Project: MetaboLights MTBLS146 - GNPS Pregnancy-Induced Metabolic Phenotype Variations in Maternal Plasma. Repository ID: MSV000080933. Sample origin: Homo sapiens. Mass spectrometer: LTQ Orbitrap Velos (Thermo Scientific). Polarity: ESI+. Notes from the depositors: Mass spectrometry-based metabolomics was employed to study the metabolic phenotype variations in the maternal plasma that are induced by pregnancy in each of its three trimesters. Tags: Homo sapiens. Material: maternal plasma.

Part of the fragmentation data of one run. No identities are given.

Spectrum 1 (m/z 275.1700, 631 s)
mzs = [126.104, 125.120, 190.107, 98.083, 169.089, 133.069, 164.160, 257.175, 143.103, 243.028, 105.106, 172.089, 229.175, 247.289]
intensities = [999, 376, 208, 102, 99, 86, 75, 73, 70, 60, 44, 36, 24, 23]

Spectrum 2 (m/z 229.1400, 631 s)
mzs = [211.169, 147.026, 129.064, 193.130, 187.102, 197.138, 111.139, 141.184, 183.233, 212.174, 201.105, 159.144, 199.115, 185.205]
intensities = [999, 529, 363, 87, 65, 63, 61, 48, 42, 36, 36, 30, 29, 25]

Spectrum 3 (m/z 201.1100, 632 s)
mzs = [183.082, 129.039, 111.061, 173.070, 147.046, 159.127, 169.136, 145.118, 171.158, 184.143, 157.160, 165.117, 155.088]
intensities = [999, 800, 270, 83, 83, 69, 56, 45, 32, 31, 31, 24, 23]

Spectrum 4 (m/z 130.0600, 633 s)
mzs = [84.093, 112.145, 102.142, 98.127, 87.053, 113.147, 70.097, 97.110]
intensities = [999, 261, 257, 166, 125, 70, 64, 56]

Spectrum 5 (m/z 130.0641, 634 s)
mzs = [84.083, 87.088, 86.092, 74.105, 98.110, 99.051, 93.995, 67.019]
intensities = [999, 255, 95, 84, 79, 69, 38, 34]

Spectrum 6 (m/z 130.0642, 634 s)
mzs = [102.129, 87.065, 88.074, 99.106, 98.105, 86.112, 113.058, 114.023, 91.116, 73.094, 69.044, 99.866]
intensities = [999, 733, 639, 319, 256, 254, 186, 131, 75, 65, 46, 38]

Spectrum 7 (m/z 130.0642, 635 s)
mzs = [84.081, 102.105, 87.087, 113.094, 103.087, 70.073, 90.901, 99.968, 108.985]
intensities = [999, 342, 298, 127, 114, 100, 47, 37, 35]

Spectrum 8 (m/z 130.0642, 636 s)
mzs = [84.054, 87.081, 102.128, 113.106, 86.105, 112.065, 85.105, 88.119, 98.129, 99.046, 70.001, 103.124, 71.103, 91.073]
intensities = [999, 349, 315, 257, 216, 208, 180, 177, 136, 117, 88, 46, 37, 35]

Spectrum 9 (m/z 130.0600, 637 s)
mzs = [84.066, 86.988, 98.085, 86.023, 74.073, 103.134, 85.043, 99.101, 91.096, 101.078]
intensities = [999, 498, 264, 219, 188, 106, 99, 98, 36, 26]

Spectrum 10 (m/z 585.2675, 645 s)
mzs = [568.911, 286.005, 568.006, 300.314, 287.888, 550.429, 282.917, 268.103, 285.163, 524.551, 297.896, 456.513, 462.514, 225.954]
intensities = [999, 732, 600, 491, 381, 260, 227, 168, 125, 71, 70, 70, 64, 64]

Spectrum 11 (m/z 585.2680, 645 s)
mzs = [568.187, 285.927, 569.076, 300.233, 287.831, 550.383, 282.777, 268.012, 285.211, 524.383, 297.832, 456.426, 449.499, 462.421]
intensities = [999, 746, 622, 509, 370, 255, 218, 176, 97, 80, 69, 67, 64, 63]

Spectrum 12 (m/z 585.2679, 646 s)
mzs = [568.146, 568.935, 550.296, 449.390, 524.373, 456.360, 462.379, 532.294, 450.379, 412.415, 508.340]
intensities = [999, 628, 159, 52, 50, 48, 48, 24, 23, 22, 22]

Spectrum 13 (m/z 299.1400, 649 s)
mzs = [271.213, 284.175, 254.179, 240.155, 282.168, 239.152, 257.183, 255.214, 281.223, 226.157, 238.174, 256.201, 198.097, 272.180]
intensities = [999, 265, 173, 158, 156, 133, 131, 93, 84, 77, 70, 54, 50, 48]

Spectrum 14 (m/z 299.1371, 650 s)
mzs = [271.235, 284.183, 282.185, 254.188, 240.185, 239.179, 255.198, 257.231, 226.161, 281.223, 238.180, 272.219, 256.191, 198.123]
intensities = [999, 260, 183, 181, 180, 129, 104, 102, 85, 85, 76, 75, 60, 52]

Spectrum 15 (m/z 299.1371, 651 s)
mzs = [271.246, 284.221, 240.219, 254.216, 282.208, 239.197, 257.199, 255.233, 272.205, 226.178, 281.272, 238.215, 256.217, 253.244]
intensities = [999, 236, 174, 168, 165, 131, 124, 120, 116, 94, 68, 65, 57, 51]

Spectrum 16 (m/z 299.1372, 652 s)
mzs = [271.244, 284.194, 240.197, 282.207, 254.201, 239.204, 257.219, 255.225, 226.178, 272.250, 281.248, 238.198, 256.195, 225.169]
intensities = [999, 295, 205, 169, 163, 153, 148, 135, 117, 104, 87, 66, 63, 61]

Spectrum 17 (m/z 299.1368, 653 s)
mzs = [271.241, 284.198, 240.193, 239.199, 255.247, 257.223, 282.212, 254.215, 226.152, 281.238, 212.183, 272.198, 225.155, 256.238]
intensities = [999, 258, 231, 189, 182, 179, 171, 164, 137, 104, 81, 81, 77, 66]

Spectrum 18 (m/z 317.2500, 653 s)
mzs = [257.221, 258.228, 155.172, 156.152, 299.211, 271.158]
intensities = [999, 582, 200, 78, 67, 41]

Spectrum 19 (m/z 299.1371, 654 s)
mzs = [271.217, 284.217, 240.175, 257.204, 255.209, 239.154, 282.171, 226.167, 254.196, 272.213, 281.248, 225.156, 212.170, 256.201]
intensities = [999, 310, 254, 205, 197, 181, 153, 152, 145, 120, 114, 97, 87, 76]

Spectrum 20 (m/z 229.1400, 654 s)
mzs = [211.100, 147.052, 129.076, 201.176, 193.087, 197.251, 187.173, 111.117, 212.158, 169.076, 183.139, 202.111, 141.084, 186.166]
intensities = [999, 401, 275, 124, 119, 103, 85, 69, 65, 56, 52, 46, 42, 36]

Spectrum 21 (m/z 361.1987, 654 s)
mzs = [343.282, 163.159, 325.311, 283.235, 267.268, 307.290, 301.282, 313.268, 265.240, 285.283, 299.274, 297.282, 295.241, 279.302]
intensities = [999, 612, 391, 249, 248, 238, 233, 228, 212, 195, 165, 140, 130, 120]

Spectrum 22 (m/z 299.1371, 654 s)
mzs = [271.240, 240.199, 284.190, 257.217, 255.208, 239.217, 226.181, 282.229, 281.245, 254.203, 272.220, 256.231, 227.170, 225.165]
intensities = [999, 267, 263, 228, 200, 197, 175, 174, 158, 142, 99, 91, 90, 88]

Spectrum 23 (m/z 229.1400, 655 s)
mzs = [211.119, 147.040, 129.053, 193.089, 197.045, 187.171, 201.084, 111.054, 212.143, 169.136, 141.166, 194.172, 202.141, 117.135]
intensities = [999, 475, 352, 129, 105, 103, 93, 80, 59, 58, 40, 38, 31, 29]

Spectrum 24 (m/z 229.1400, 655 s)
mzs = [211.148, 147.052, 129.097, 193.111, 197.111, 111.127, 201.217, 187.051, 169.198, 183.183, 194.174, 101.129, 185.150, 141.153]
intensities = [999, 399, 356, 120, 86, 80, 65, 61, 52, 45, 41, 38, 36, 33]

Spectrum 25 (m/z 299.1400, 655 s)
mzs = [271.192, 240.144, 284.196, 255.202, 239.169, 257.170, 281.218, 226.113, 282.173, 272.188, 254.162, 225.112, 256.189, 212.119]
intensities = [999, 283, 251, 248, 233, 231, 188, 181, 161, 139, 130, 117, 110, 105]

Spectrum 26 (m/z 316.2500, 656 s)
mzs = [257.227, 155.171, 298.298, 299.226, 288.225, 270.221, 271.170, 284.299, 316.255]
intensities = [999, 210, 114, 64, 57, 48, 45, 29, 24]

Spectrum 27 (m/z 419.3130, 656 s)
mzs = [275.198, 293.244, 401.370, 149.032, 266.231, 391.374, 402.308, 374.367, 375.272, 387.452, 320.304, 383.310, 208.121, 350.269]
intensities = [999, 347, 240, 223, 175, 89, 83, 52, 51, 49, 39, 38, 37, 36]

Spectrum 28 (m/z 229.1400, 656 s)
mzs = [211.095, 147.067, 129.082, 193.060, 197.110, 201.044, 183.183, 187.092, 176.223, 111.069, 212.123, 169.146, 173.165, 159.135]
intensities = [999, 511, 356, 126, 119, 88, 74, 72, 50, 49, 48, 47, 33, 29]

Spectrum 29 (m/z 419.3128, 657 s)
mzs = [275.149, 293.256, 127.172, 401.338, 149.073, 266.237, 391.263, 375.270, 402.298, 373.222, 320.290, 400.440, 308.280, 167.036]
intensities = [999, 439, 362, 255, 173, 163, 133, 75, 57, 49, 44, 38, 34, 31]

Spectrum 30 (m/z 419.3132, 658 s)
mzs = [275.164, 127.129, 293.228, 149.017, 401.314, 266.161, 391.259, 375.342, 387.346, 402.275, 400.461, 374.340, 383.438, 167.081]
intensities = [999, 366, 302, 191, 172, 98, 85, 54, 52, 51, 39, 39, 27, 24]

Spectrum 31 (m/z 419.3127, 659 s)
mzs = [275.164, 127.154, 293.238, 401.378, 391.240, 149.054, 402.234, 266.217, 373.359, 375.351, 374.300, 363.270, 306.373, 320.304]
intensities = [999, 447, 412, 251, 185, 165, 99, 67, 53, 51, 42, 41, 39, 35]

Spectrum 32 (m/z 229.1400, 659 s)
mzs = [211.140, 147.033, 129.060, 201.139, 187.083, 111.053, 197.101, 193.086, 141.123, 83.095, 194.149, 212.223, 173.170, 214.120]
intensities = [999, 479, 390, 151, 133, 109, 109, 88, 63, 57, 54, 53, 48, 43]

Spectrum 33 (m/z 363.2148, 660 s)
mzs = [327.373, 309.344, 345.353, 267.333, 297.319, 291.292, 281.324, 279.321, 241.267, 249.295, 315.377, 251.296, 299.336, 223.249]
intensities = [999, 571, 544, 260, 205, 168, 145, 85, 84, 79, 72, 71, 63, 56]

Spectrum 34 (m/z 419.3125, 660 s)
mzs = [275.182, 293.267, 127.131, 401.368, 149.044, 391.279, 375.344, 402.285, 208.097, 383.453, 374.362, 387.330, 373.347, 348.336]
intensities = [999, 380, 333, 234, 184, 154, 93, 83, 65, 50, 45, 43, 38, 36]

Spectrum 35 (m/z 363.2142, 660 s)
mzs = [327.272, 309.276, 345.251, 267.219, 297.281, 291.224, 281.243, 269.228, 121.098, 279.228, 251.205, 241.194, 315.285, 249.236]
intensities = [999, 621, 515, 274, 206, 161, 154, 144, 108, 80, 80, 79, 78, 74]

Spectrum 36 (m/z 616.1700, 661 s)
mzs = [557.176, 557.931, 543.680, 598.319, 601.282, 543.036, 558.652, 544.690]
intensities = [999, 431, 224, 190, 95, 60, 36, 30]

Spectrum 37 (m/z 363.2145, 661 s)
mzs = [327.336, 309.302, 345.296, 267.275, 297.327, 291.297, 281.272, 269.285, 121.127, 279.288, 251.223, 249.257, 241.222, 315.312]
intensities = [999, 627, 584, 263, 228, 188, 173, 144, 109, 89, 81, 80, 77, 76]

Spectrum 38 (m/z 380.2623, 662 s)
mzs = [280.186, 279.200, 167.010, 210.047, 138.979, 362.267, 121.003, 209.082, 182.983, 297.151, 181.029, 336.195, 361.354, 363.249]
intensities = [999, 702, 672, 656, 147, 61, 59, 53, 46, 43, 30, 25, 23, 22]

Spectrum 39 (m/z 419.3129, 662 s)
mzs = [275.131, 127.104, 293.197, 401.214, 148.973, 391.252, 402.193, 387.213, 375.379, 208.145, 410.252, 374.293, 373.270, 372.334]
intensities = [999, 461, 382, 366, 194, 161, 103, 74, 65, 54, 50, 46, 42, 41]

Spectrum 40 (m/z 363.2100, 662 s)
mzs = [327.316, 309.296, 345.295, 267.249, 297.291, 291.263, 281.259, 269.273, 121.102, 241.243, 315.317, 279.249, 285.269, 249.225]
intensities = [999, 546, 535, 258, 183, 162, 139, 139, 106, 88, 63, 61, 58, 56]

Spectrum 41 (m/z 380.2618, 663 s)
mzs = [210.109, 280.223, 167.072, 279.249, 209.132, 139.055, 181.078, 121.045, 153.136, 362.320, 183.052, 297.187, 336.356, 135.068]
intensities = [999, 686, 495, 475, 171, 128, 86, 47, 42, 35, 30, 28, 26, 23]

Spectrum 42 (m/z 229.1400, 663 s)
mzs = [211.085, 147.029, 129.066, 201.076, 212.133, 193.130, 187.180, 111.074, 141.094, 197.105, 144.058, 194.151, 199.098, 173.098]
intensities = [999, 545, 382, 97, 87, 87, 85, 63, 62, 60, 50, 45, 37, 35]

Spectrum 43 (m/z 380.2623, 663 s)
mzs = [210.104, 280.252, 167.053, 209.153, 279.253, 181.070, 139.049, 153.076, 121.047, 336.322, 135.073]
intensities = [999, 306, 244, 219, 209, 85, 82, 43, 31, 22, 21]

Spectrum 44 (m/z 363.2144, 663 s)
mzs = [327.291, 345.250, 309.281, 267.198, 297.233, 291.230, 281.225, 269.210, 241.197, 121.056, 249.208, 315.263, 279.203, 299.300]
intensities = [999, 620, 582, 289, 203, 167, 158, 136, 93, 90, 85, 77, 71, 60]

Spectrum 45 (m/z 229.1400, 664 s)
mzs = [211.130, 147.084, 129.084, 187.108, 193.195, 197.023, 212.159, 201.089, 194.126, 111.132, 198.997, 169.102, 101.072, 141.098]
intensities = [999, 509, 394, 143, 120, 106, 103, 98, 70, 70, 62, 37, 34, 33]

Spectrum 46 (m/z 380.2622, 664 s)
mzs = [210.084, 209.100, 280.217, 167.032, 181.056, 279.229, 139.013, 153.029, 135.051, 336.287]
intensities = [999, 218, 157, 134, 102, 100, 59, 51, 26, 20]

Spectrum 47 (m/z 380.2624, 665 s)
mzs = [210.074, 209.085, 181.056, 167.047, 280.193, 279.227, 139.029, 153.002, 211.049, 135.045, 121.029]
intensities = [999, 220, 108, 99, 80, 58, 53, 48, 25, 25, 20]

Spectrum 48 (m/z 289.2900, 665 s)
mzs = [88.118, 271.336, 107.113, 85.122]
intensities = [999, 211, 188, 56]

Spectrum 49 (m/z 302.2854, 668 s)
mzs = [201.194, 132.134, 202.163, 183.212, 104.125, 131.159, 173.201, 285.265, 158.174, 103.134, 176.179, 155.194, 241.295, 284.324]
intensities = [999, 619, 407, 214, 208, 127, 123, 104, 72, 64, 59, 50, 47, 42]

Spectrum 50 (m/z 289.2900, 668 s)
mzs = [270.553, 106.141, 88.162, 271.395, 102.153, 244.368]
intensities = [999, 180, 87, 66, 57, 42]

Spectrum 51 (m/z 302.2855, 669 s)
mzs = [201.162, 132.090, 202.131, 285.262, 183.134, 104.094, 246.266, 173.125, 228.254, 131.137, 158.161, 103.090, 150.128, 240.262]
intensities = [999, 515, 357, 215, 203, 175, 166, 126, 89, 86, 63, 48, 45, 41]

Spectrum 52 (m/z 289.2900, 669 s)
mzs = [107.114, 232.294, 204.117, 257.061, 90.122, 159.194, 202.229, 269.115, 219.117, 224.220]
intensities = [999, 114, 77, 71, 49, 41, 39, 26, 21, 20]

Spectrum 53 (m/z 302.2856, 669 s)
mzs = [201.163, 132.098, 202.148, 285.254, 183.119, 246.286, 104.102, 173.172, 228.231, 131.129, 155.137, 219.139, 220.180, 158.142]
intensities = [999, 417, 375, 250, 207, 157, 140, 117, 92, 54, 52, 41, 40, 36]

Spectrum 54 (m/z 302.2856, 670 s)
mzs = [201.140, 132.127, 202.148, 285.210, 183.163, 246.257, 104.110, 173.170, 228.236, 155.138, 131.141, 220.200, 150.193, 141.113]
intensities = [999, 370, 356, 238, 220, 167, 128, 121, 83, 48, 46, 37, 35, 34]

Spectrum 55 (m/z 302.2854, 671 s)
mzs = [201.184, 132.115, 202.167, 183.170, 246.280, 285.301, 104.119, 173.182, 228.258, 131.120, 141.131, 155.161, 220.239, 150.134]
intensities = [999, 413, 367, 201, 152, 128, 124, 121, 96, 61, 50, 44, 37, 36]

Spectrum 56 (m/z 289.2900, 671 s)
mzs = [271.326, 106.131, 88.102, 102.112, 244.304, 245.266, 107.113, 89.122, 189.185]
intensities = [999, 623, 377, 350, 243, 54, 46, 25, 20]

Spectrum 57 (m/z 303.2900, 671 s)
mzs = [201.164, 132.123, 202.138, 104.128, 183.189, 246.295, 173.153, 131.158, 228.249, 158.169, 203.113, 184.158, 133.115, 176.158]
intensities = [999, 662, 578, 210, 209, 173, 136, 128, 81, 81, 67, 65, 61, 54]

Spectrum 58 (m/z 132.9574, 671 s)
mzs = [88.963, 105.074, 101.106, 91.047, 87.062, 90.012, 106.121, 88.088]
intensities = [999, 951, 533, 97, 67, 37, 31, 28]

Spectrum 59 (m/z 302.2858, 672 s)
mzs = [201.169, 132.141, 202.156, 183.180, 104.094, 246.295, 173.166, 131.121, 228.227, 285.284, 158.149, 103.118, 176.206, 220.183]
intensities = [999, 550, 411, 202, 197, 178, 140, 117, 100, 72, 71, 71, 61, 48]

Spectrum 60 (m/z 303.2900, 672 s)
mzs = [132.148, 201.188, 202.165, 183.177, 246.300, 158.190, 173.188, 176.190, 133.125, 228.230, 150.141, 203.173, 184.177, 159.196]
intensities = [999, 949, 570, 210, 159, 149, 125, 105, 101, 85, 76, 73, 56, 50]

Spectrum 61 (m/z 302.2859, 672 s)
mzs = [201.141, 132.091, 202.133, 104.063, 183.143, 131.119, 246.217, 158.147, 103.072, 173.135, 228.243, 176.112, 150.079, 155.086]
intensities = [999, 828, 463, 283, 237, 199, 153, 127, 123, 121, 94, 88, 66, 50]

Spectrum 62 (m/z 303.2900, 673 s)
mzs = [132.127, 201.161, 202.132, 104.130, 131.160, 183.134, 158.147, 246.259, 176.124, 173.137, 133.107, 150.116, 228.251, 203.148]
intensities = [999, 824, 510, 380, 268, 176, 168, 146, 114, 114, 104, 79, 71, 58]

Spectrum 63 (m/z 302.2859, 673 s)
mzs = [201.179, 132.103, 202.172, 104.097, 131.081, 183.150, 246.289, 103.104, 158.152, 176.153, 173.132, 228.285, 150.118, 155.110]
intensities = [999, 962, 435, 311, 265, 181, 161, 153, 143, 126, 116, 88, 84, 44]

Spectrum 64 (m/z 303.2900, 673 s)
mzs = [132.095, 201.143, 202.132, 104.122, 131.152, 158.128, 103.129, 183.171, 133.113, 176.145, 246.253, 173.144, 150.078, 203.133]
intensities = [999, 645, 435, 360, 260, 158, 139, 132, 121, 116, 107, 87, 75, 59]

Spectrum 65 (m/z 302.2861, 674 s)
mzs = [132.095, 201.133, 202.158, 104.096, 131.103, 183.151, 158.147, 103.102, 246.265, 176.128, 173.138, 150.101, 228.242, 155.182]
intensities = [999, 779, 419, 318, 246, 178, 168, 147, 145, 113, 101, 71, 70, 46]

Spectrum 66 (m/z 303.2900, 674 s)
mzs = [132.150, 201.136, 202.151, 104.112, 131.164, 158.148, 103.114, 133.112, 183.132, 176.140, 246.311, 150.107, 173.171, 184.160]
intensities = [999, 517, 374, 357, 247, 165, 134, 125, 120, 109, 94, 75, 73, 56]

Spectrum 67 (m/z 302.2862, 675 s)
mzs = [132.139, 201.175, 202.198, 104.119, 131.126, 183.192, 158.177, 103.120, 173.176, 150.107, 228.285, 220.196, 90.100, 115.081]
intensities = [999, 800, 374, 305, 294, 166, 153, 137, 102, 89, 67, 37, 32, 32]

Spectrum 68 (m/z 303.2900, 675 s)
mzs = [132.141, 201.157, 202.177, 131.168, 158.181, 133.123, 176.185, 183.207, 150.136, 173.199, 203.176, 228.273, 159.174, 105.143]
intensities = [999, 507, 348, 260, 164, 127, 121, 105, 83, 71, 53, 49, 42, 38]

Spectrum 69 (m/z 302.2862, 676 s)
mzs = [132.089, 201.114, 104.111, 202.131, 131.109, 183.149, 158.113, 103.096, 176.155, 173.137, 150.064, 228.212, 155.149, 90.047]
intensities = [999, 633, 325, 323, 268, 149, 144, 139, 110, 97, 75, 52, 42, 28]

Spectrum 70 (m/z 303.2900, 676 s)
mzs = [132.144, 201.182, 104.116, 202.181, 158.189, 103.143, 133.099, 176.174, 183.170, 150.138, 246.301, 203.171, 173.192, 159.149]
intensities = [999, 435, 351, 338, 164, 147, 145, 121, 99, 76, 65, 60, 55, 48]

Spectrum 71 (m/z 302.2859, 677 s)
mzs = [132.125, 201.125, 202.157, 104.081, 131.125, 158.150, 183.145, 176.163, 103.135, 246.295, 150.119, 173.153, 228.277, 258.206]
intensities = [999, 716, 342, 335, 290, 180, 154, 136, 135, 113, 95, 93, 80, 52]

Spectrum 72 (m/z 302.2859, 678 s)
mzs = [132.086, 201.124, 202.125, 104.100, 131.106, 158.140, 183.135, 246.284, 176.124, 103.091, 173.098, 284.300, 228.224, 150.073]
intensities = [999, 785, 408, 350, 228, 166, 161, 142, 137, 125, 109, 100, 84, 76]

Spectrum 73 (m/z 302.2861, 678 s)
mzs = [132.138, 201.169, 202.183, 104.123, 131.154, 183.181, 246.308, 158.189, 103.110, 173.167, 176.201, 214.241, 228.266, 150.157]
intensities = [999, 904, 441, 318, 265, 186, 182, 160, 138, 136, 117, 90, 78, 77]

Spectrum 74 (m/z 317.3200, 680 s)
mzs = [298.695, 106.216, 272.435, 102.230]
intensities = [999, 149, 52, 43]

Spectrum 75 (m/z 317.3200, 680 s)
mzs = [298.701, 106.185, 272.443, 102.199]
intensities = [999, 100, 43, 36]

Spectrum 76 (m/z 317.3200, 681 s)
mzs = [298.658, 106.147, 272.439, 102.178]
intensities = [999, 70, 38, 31]

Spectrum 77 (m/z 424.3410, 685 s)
mzs = [245.258, 263.291, 175.141, 189.128, 161.132, 179.150, 269.220, 147.133, 165.152, 365.313, 283.229, 255.160, 133.093, 193.182]
intensities = [999, 705, 412, 343, 331, 282, 270, 262, 243, 220, 215, 213, 198, 193]

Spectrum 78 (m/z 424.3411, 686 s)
mzs = [245.241, 263.257, 189.128, 161.106, 175.136, 179.129, 165.133, 365.366, 193.102, 283.293, 147.110, 269.243, 255.196, 163.128]
intensities = [999, 521, 321, 283, 271, 253, 233, 219, 219, 208, 200, 200, 177, 171]

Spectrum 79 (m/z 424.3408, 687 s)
mzs = [245.290, 263.308, 189.168, 175.158, 365.352, 161.140, 283.283, 179.145, 255.183, 295.263, 165.142, 269.233, 133.131, 157.104]
intensities = [999, 633, 314, 311, 285, 258, 216, 212, 195, 179, 178, 172, 163, 158]

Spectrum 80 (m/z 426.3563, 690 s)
mzs = [367.354, 265.299, 283.257, 297.272, 247.268, 311.284, 269.237, 255.209, 241.207, 157.067, 325.322, 181.123, 227.161, 163.126]
intensities = [999, 534, 379, 358, 304, 271, 270, 252, 157, 108, 101, 93, 91, 83]

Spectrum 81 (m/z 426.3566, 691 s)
mzs = [367.338, 265.290, 283.243, 297.257, 247.279, 269.248, 255.196, 311.262, 241.169, 227.121, 157.031, 181.207, 163.133, 195.135]
intensities = [999, 503, 375, 349, 326, 277, 262, 259, 139, 109, 88, 86, 82, 77]

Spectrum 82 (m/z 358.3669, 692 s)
mzs = [106.113, 341.424, 312.219, 315.237, 326.301, 339.396, 281.328, 327.213, 313.222, 102.104, 299.118, 193.120, 348.998, 221.228]
intensities = [999, 798, 756, 281, 270, 267, 218, 217, 211, 188, 155, 113, 103, 94]

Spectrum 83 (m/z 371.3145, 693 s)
mzs = [259.295, 129.101, 241.241, 147.103, 111.130, 339.222, 311.056, 329.331, 353.342]
intensities = [999, 503, 374, 360, 140, 103, 100, 33, 33]

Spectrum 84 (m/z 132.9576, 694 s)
mzs = [88.988, 101.062, 105.101, 87.052, 91.080, 119.045, 88.096, 90.083, 115.093]
intensities = [999, 873, 271, 75, 70, 47, 30, 26, 22]

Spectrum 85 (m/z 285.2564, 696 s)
mzs = [189.185, 203.185, 201.099, 175.172, 149.146, 135.158, 161.188, 215.194, 229.248, 163.193, 147.161, 121.147, 177.184, 187.144]
intensities = [999, 884, 754, 662, 619, 446, 385, 334, 318, 304, 177, 173, 131, 74]

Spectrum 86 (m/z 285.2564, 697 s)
mzs = [189.178, 203.169, 201.112, 175.168, 149.158, 135.163, 229.252, 161.181, 215.222, 163.203, 147.142, 121.154, 177.170, 253.250]
intensities = [999, 916, 726, 669, 616, 425, 393, 349, 330, 292, 203, 148, 115, 110]

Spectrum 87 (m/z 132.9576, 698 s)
mzs = [101.035, 88.994, 105.063, 87.085, 91.080, 88.022, 115.053]
intensities = [999, 887, 202, 76, 41, 37, 20]

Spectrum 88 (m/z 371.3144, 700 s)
mzs = [259.241, 129.101, 147.075, 241.197, 111.099, 311.120, 339.251, 353.331, 259.842]
intensities = [999, 487, 368, 345, 135, 122, 109, 41, 25]

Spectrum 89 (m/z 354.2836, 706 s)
mzs = [103.085, 175.104, 337.291]
intensities = [999, 856, 207]

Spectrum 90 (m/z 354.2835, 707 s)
mzs = [103.098, 175.098, 337.320]
intensities = [999, 886, 247]

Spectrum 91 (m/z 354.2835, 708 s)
mzs = [103.108, 175.103, 337.218]
intensities = [999, 899, 264]
